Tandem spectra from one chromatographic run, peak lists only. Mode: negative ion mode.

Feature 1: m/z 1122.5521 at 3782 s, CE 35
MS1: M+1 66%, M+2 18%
LARGE (33-100%): 1104.520, 1105.524 | MEDIUM (8-33%): 374.302, 733.350, 746.523, 747.597, 748.621, 913.765, 914.598, 957.450, 958.475 | SMALL (0-8%): 375.402, 388.222, 457.314, 488.978, 489.595, 632.326, 715.458, 728.353, 729.454, 734.441, 798.580, 840.456, 858.503, 875.606, 876.462, 877.683, 885.479, 903.572, 904.716, 918.563, 975.715, 1005.595, 1060.682, 1061.839, 1079.620

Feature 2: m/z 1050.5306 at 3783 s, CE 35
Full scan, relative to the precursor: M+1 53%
LARGE (33-100%): 918.473, 1032.557 | MEDIUM (8-33%): 374.244, 674.362, 733.544, 790.498, 826.172, 885.504 | SMALL (0-8%): 458.356, 489.436, 560.257, 656.272, 768.309, 841.377, 876.315, 936.969, 970.823, 988.737, 1015.550, 1033.562

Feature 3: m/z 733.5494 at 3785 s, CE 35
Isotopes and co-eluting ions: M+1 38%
LARGE (33-100%): 673.578

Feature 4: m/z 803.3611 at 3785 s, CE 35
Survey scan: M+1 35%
LARGE (33-100%): 674.368, 785.287 | MEDIUM (8-33%): 244.140, 487.308, 559.284, 767.383 | SMALL (0-8%): 358.324, 443.480, 469.518, 514.999, 528.434, 575.310, 576.577, 630.314, 741.408, 756.611, 759.444, 762.884, 788.326

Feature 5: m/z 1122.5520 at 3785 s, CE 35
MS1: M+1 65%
LARGE (33-100%): 1104.534 | MEDIUM (8-33%): 733.492, 746.488, 913.651, 957.551 | SMALL (0-8%): 374.291, 489.421, 632.419, 715.313, 728.439, 747.705, 786.453, 804.657, 814.627, 875.251, 1060.517, 1078.557, 1080.350

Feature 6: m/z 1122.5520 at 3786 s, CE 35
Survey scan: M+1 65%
LARGE (33-100%): 957.511, 1104.550, 1105.610 | MEDIUM (8-33%): 374.189, 733.321, 746.664, 747.440, 958.543 | SMALL (0-8%): 489.412, 502.737, 525.321, 632.395, 633.204, 643.422, 728.528, 729.391, 734.219, 746.006, 748.583, 846.582, 875.820, 876.452, 881.350, 913.504, 914.657, 961.394, 1039.770, 1046.538, 1050.569, 1060.868, 1079.787

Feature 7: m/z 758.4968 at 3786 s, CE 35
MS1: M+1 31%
LARGE (33-100%): 671.515 | MEDIUM (8-33%): 391.244, 740.075 | SMALL (0-8%): 279.136, 281.265, 389.259, 409.242, 415.446, 417.442, 487.263, 644.290, 711.808, 714.597, 727.489, 740.864

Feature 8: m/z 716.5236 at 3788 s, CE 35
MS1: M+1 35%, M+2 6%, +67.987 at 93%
LARGE (33-100%): 255.318, 281.334 | MEDIUM (8-33%): 253.301, 452.465, 478.227 | SMALL (0-8%): 480.425, 669.524

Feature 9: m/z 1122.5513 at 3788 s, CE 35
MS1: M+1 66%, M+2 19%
LARGE (33-100%): 1104.536 | MEDIUM (8-33%): 733.402, 746.518, 913.165, 957.582, 1060.692 | SMALL (0-8%): 489.287, 521.391, 715.332, 728.472, 747.412, 804.422, 862.596, 875.456, 939.921, 1005.480, 1078.481, 1086.156

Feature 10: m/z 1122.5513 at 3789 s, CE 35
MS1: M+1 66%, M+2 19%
LARGE (33-100%): 1104.452, 1105.516 | MEDIUM (8-33%): 374.243, 489.343, 733.501, 746.427, 747.389, 913.554, 914.575, 957.443 | SMALL (0-8%): 406.467, 415.227, 472.262, 490.458, 585.455, 632.302, 636.468, 710.275, 715.524, 734.571, 748.347, 804.982, 831.546, 846.528, 859.334, 863.331, 868.967, 875.567, 876.745, 880.585, 952.571, 958.513, 1006.622, 1060.572, 1061.748, 1101.063

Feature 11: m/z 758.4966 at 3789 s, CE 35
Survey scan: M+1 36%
LARGE (33-100%): 671.514 | MEDIUM (8-33%): 391.301, 487.361 | SMALL (0-8%): 255.310, 409.466, 417.335, 492.139, 581.307, 621.347, 643.548, 712.351, 714.311, 740.377

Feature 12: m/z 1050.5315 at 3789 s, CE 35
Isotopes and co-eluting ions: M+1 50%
LARGE (33-100%): 918.519, 1032.439 | MEDIUM (8-33%): 674.511, 733.208, 773.201, 885.376, 1033.173 | SMALL (0-8%): 374.162, 542.579, 618.708, 643.225, 656.740, 673.769, 693.455, 711.411, 768.474, 786.959, 790.693, 804.539, 807.709, 823.415, 824.523, 841.650, 933.693, 936.563, 988.542, 992.307, 996.211, 1004.960, 1008.504, 1016.625

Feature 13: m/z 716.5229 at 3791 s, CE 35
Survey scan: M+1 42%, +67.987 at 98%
LARGE (33-100%): 281.277 | MEDIUM (8-33%): 452.474 | SMALL (0-8%): 344.253, 478.511, 606.131, 698.499

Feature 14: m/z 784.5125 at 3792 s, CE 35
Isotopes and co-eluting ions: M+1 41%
LARGE (33-100%): 697.432 | MEDIUM (8-33%): 417.360, 696.638 | SMALL (0-8%): 281.313, 283.256, 415.313, 419.335, 435.098, 765.665

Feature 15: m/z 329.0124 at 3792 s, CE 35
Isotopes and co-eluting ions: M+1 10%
LARGE (33-100%): 249.092, 285.241 | MEDIUM (8-33%): 311.188

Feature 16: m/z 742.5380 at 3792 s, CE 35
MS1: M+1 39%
LARGE (33-100%): 281.315 | MEDIUM (8-33%): 478.404 | SMALL (0-8%): 325.224, 460.214, 513.957, 645.397, 685.064, 699.621, 704.008, 721.267, 723.729

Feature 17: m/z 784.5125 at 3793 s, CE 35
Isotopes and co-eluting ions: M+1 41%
LARGE (33-100%): 697.432, 698.552 | MEDIUM (8-33%): 281.322, 417.311, 418.306 | SMALL (0-8%): 415.184, 435.375, 455.337, 716.440, 741.574, 767.815

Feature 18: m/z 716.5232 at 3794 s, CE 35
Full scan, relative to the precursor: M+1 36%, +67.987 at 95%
LARGE (33-100%): 255.303, 281.300 | MEDIUM (8-33%): 452.370 | SMALL (0-8%): 253.057, 663.865, 692.571, 698.835, 701.944

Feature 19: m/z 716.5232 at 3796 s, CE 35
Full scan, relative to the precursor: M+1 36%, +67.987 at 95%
LARGE (33-100%): 255.200, 281.343 | MEDIUM (8-33%): 452.422, 678.092 | SMALL (0-8%): 453.326, 470.550, 478.407, 576.326, 627.355, 657.766, 672.181, 695.709, 699.149, 700.289

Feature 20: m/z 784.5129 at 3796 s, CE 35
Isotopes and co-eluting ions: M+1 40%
LARGE (33-100%): 697.400, 698.470 | MEDIUM (8-33%): 417.218 | SMALL (0-8%): 415.416, 418.383, 419.360

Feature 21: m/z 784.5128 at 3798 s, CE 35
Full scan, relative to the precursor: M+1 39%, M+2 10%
LARGE (33-100%): 697.385 | MEDIUM (8-33%): 417.227, 696.607 | SMALL (0-8%): 279.289, 415.104, 435.483, 688.133, 766.538

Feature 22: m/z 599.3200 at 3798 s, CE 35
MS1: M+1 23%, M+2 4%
LARGE (33-100%): 283.327, 419.306 | MEDIUM (8-33%): 241.068, 315.172, 581.122 | SMALL (0-8%): 223.069, 308.071, 519.462, 531.470, 538.486, 545.526, 552.915, 555.945, 563.217

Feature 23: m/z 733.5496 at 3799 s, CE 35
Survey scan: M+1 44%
LARGE (33-100%): 673.574, 674.701 | SMALL (0-8%): 426.394, 698.175, 713.100, 717.692

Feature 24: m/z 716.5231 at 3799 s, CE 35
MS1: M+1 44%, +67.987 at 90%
LARGE (33-100%): 255.204, 281.277 | MEDIUM (8-33%): 256.156 | SMALL (0-8%): 253.197, 434.483, 452.370, 453.290, 461.393, 478.220, 558.812, 574.499, 670.954, 682.065, 698.964, 699.900

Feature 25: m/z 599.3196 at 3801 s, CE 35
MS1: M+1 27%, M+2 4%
LARGE (33-100%): 283.294, 315.229, 419.288 | MEDIUM (8-33%): 223.003, 241.078, 562.957 | SMALL (0-8%): 265.140, 308.067, 412.947, 437.128, 529.051, 538.443, 556.404, 580.975, 581.793

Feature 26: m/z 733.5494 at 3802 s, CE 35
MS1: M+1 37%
LARGE (33-100%): 673.650, 674.613 | SMALL (0-8%): 649.250, 675.273

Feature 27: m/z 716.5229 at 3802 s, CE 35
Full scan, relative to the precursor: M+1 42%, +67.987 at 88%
LARGE (33-100%): 255.303, 282.293 | MEDIUM (8-33%): 256.312, 452.406 | SMALL (0-8%): 267.187, 292.342, 353.127, 417.166, 434.372, 478.152, 581.096, 605.144, 619.276, 630.681, 635.327, 636.229, 650.122, 653.569, 654.186, 657.137, 671.120, 677.373, 678.172, 680.900

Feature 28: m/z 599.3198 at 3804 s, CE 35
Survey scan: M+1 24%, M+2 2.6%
LARGE (33-100%): 283.330, 315.200, 419.378 | MEDIUM (8-33%): 241.039, 581.406 | SMALL (0-8%): 308.352, 454.480, 486.795, 503.448, 509.358, 514.990, 519.195, 530.224, 537.277, 552.710, 553.473, 559.707, 563.313, 579.304, 580.685

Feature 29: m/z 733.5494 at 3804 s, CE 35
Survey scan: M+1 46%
LARGE (33-100%): 673.534, 674.653 | SMALL (0-8%): 716.281, 717.515

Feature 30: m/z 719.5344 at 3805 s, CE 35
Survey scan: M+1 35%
LARGE (33-100%): 659.564 | SMALL (0-8%): 255.266, 256.293, 282.351, 679.793, 701.290

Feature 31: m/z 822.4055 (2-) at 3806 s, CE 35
LARGE (33-100%): 580.552, 692.792, 701.372, 702.002 | MEDIUM (8-33%): 634.374, 636.945, 684.553, 782.749, 791.894, 813.553, 814.159, 1252.505, 1269.559, 1274.651, 1275.564 | SMALL (0-8%): 312.501, 374.306, 549.782, 635.244, 691.206, 696.034, 699.227, 740.556, 758.724, 799.522, 804.387, 805.118, 901.500, 914.718, 996.844, 1010.521, 1127.644, 1256.260, 1257.009, 1257.721, 1498.910

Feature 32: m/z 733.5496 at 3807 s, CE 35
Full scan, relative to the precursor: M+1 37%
LARGE (33-100%): 673.610

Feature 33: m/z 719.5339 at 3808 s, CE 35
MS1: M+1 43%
LARGE (33-100%): 659.663 | SMALL (0-8%): 282.312, 678.988

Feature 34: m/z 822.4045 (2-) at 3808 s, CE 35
LARGE (33-100%): 580.411, 692.491, 701.664 | MEDIUM (8-33%): 374.218, 571.778, 581.030, 634.492, 718.289, 805.074, 1252.592, 1253.523, 1269.795, 1274.566 | SMALL (0-8%): 356.359, 477.685, 484.800, 558.465, 637.541, 668.808, 685.243, 693.192, 699.616, 702.501, 735.416, 782.150, 783.879, 791.848, 803.942, 813.238, 813.916, 1027.911, 1257.468, 1270.984, 1275.962, 1292.822, 1389.130

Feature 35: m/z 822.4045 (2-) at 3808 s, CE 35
LARGE (33-100%): 580.571, 692.641, 701.617, 813.530 | MEDIUM (8-33%): 581.479, 702.506, 791.852, 804.813, 1274.647 | SMALL (0-8%): 374.341, 489.196, 571.538, 572.319, 578.076, 634.769, 635.676, 637.717, 670.561, 693.650, 708.905, 731.220, 739.926, 740.751, 754.331, 764.414, 779.630, 783.098, 914.342, 1008.382, 1252.582, 1269.200, 1269.805, 1270.705, 1275.858, 1398.620, 1498.585

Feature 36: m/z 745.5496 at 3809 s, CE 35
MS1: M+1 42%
LARGE (33-100%): 685.653 | MEDIUM (8-33%): 282.231 | SMALL (0-8%): 281.078, 480.317, 481.297, 586.412, 588.465, 589.380, 611.571, 655.349, 686.520, 727.490

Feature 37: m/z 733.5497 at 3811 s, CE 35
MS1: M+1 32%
LARGE (33-100%): 673.659 | SMALL (0-8%): 618.849, 645.601

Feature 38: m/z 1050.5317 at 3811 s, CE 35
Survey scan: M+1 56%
LARGE (33-100%): 1032.496 | MEDIUM (8-33%): 374.218, 489.213, 674.425, 790.491, 885.516, 918.506, 990.525, 1008.336, 1033.575 | SMALL (0-8%): 671.518, 675.445, 715.479, 733.236, 740.362, 773.532, 803.297, 804.589, 841.618, 926.307, 936.746, 951.542, 970.196, 988.373, 1006.925, 1010.172, 1014.534, 1027.873

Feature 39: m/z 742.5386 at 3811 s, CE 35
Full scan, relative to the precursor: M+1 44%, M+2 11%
LARGE (33-100%): 281.267 | MEDIUM (8-33%): 282.282, 722.023 | SMALL (0-8%): 279.048, 280.213, 419.233, 478.047, 581.398, 607.269, 629.167, 653.509, 670.488, 683.827, 697.337, 699.227, 703.858, 707.480, 729.022

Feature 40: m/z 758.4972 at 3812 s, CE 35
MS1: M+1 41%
LARGE (33-100%): 671.431 | MEDIUM (8-33%): 391.309 | SMALL (0-8%): 409.405, 415.237, 417.279, 662.091, 668.114, 690.066, 699.834, 704.180, 727.908, 728.583

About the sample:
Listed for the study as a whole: food metagenome, blank sample
Mass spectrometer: LTQ-FT (Thermo Fisher Scientific)
Sample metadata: food: Cheeses (processed); organism: food metagenome
Dataset: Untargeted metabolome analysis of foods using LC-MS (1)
